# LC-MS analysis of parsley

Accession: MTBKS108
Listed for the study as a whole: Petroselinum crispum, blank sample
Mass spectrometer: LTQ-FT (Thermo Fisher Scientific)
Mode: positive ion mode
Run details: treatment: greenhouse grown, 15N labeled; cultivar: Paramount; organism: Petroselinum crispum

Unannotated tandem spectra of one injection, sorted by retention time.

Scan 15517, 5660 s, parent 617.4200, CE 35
377.252 10
391.310 6
427.320 6
431.394 28
443.278 6
543.245 9
557.588 9
559.438 10
581.421 7
599.329 100

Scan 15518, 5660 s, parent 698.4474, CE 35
293.260 7
501.330 12
502.492 100
645.915 24
646.553 56
661.216 6
663.744 8
664.434 12
667.228 7
681.237 18

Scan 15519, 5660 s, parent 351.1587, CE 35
177.002 41
191.047 100
193.033 21
217.060 5
229.050 33
323.170 14
333.216 16

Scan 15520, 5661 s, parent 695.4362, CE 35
405.375 32
465.490 73
481.248 36
597.512 70
607.181 52
621.355 52
635.485 86
651.321 86
677.523 64
678.352 100

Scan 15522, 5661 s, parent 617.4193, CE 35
263.190 6
299.304 9
329.310 7
397.281 6
431.354 19
559.302 20
575.543 10
581.326 16
599.317 100
600.594 8

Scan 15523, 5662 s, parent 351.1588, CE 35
176.980 45
187.055 4
191.062 100
193.044 16
217.060 5
229.047 38
323.131 18
333.236 18

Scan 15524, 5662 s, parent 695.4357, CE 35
287.187 22
373.729 21
393.394 18
512.360 18
565.289 24
634.850 21
635.547 43
649.424 17
662.296 21
677.399 100

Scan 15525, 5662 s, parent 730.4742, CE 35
367.356 17
502.265 45
533.561 40
534.501 100
555.312 16
600.399 13
601.354 14
619.514 28
678.474 59
713.559 32

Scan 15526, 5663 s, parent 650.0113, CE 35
300.360 15
479.456 25
549.363 16
575.336 20
589.214 24
590.304 28
593.314 49
604.463 24
613.210 16
631.437 100

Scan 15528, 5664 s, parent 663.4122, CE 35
333.150 12
379.208 10
501.543 25
517.273 11
551.357 30
573.442 16
603.340 30
607.245 31
627.538 10
645.299 100

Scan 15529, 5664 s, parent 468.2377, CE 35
265.084 32
305.345 75
323.215 23
325.136 25
395.352 44
411.243 37
423.112 53
425.329 21
451.227 100
452.495 30

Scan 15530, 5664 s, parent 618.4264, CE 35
178.994 13
211.225 12
415.326 14
477.024 13
545.200 18
559.301 13
561.493 18
565.596 13
583.344 61
601.419 100
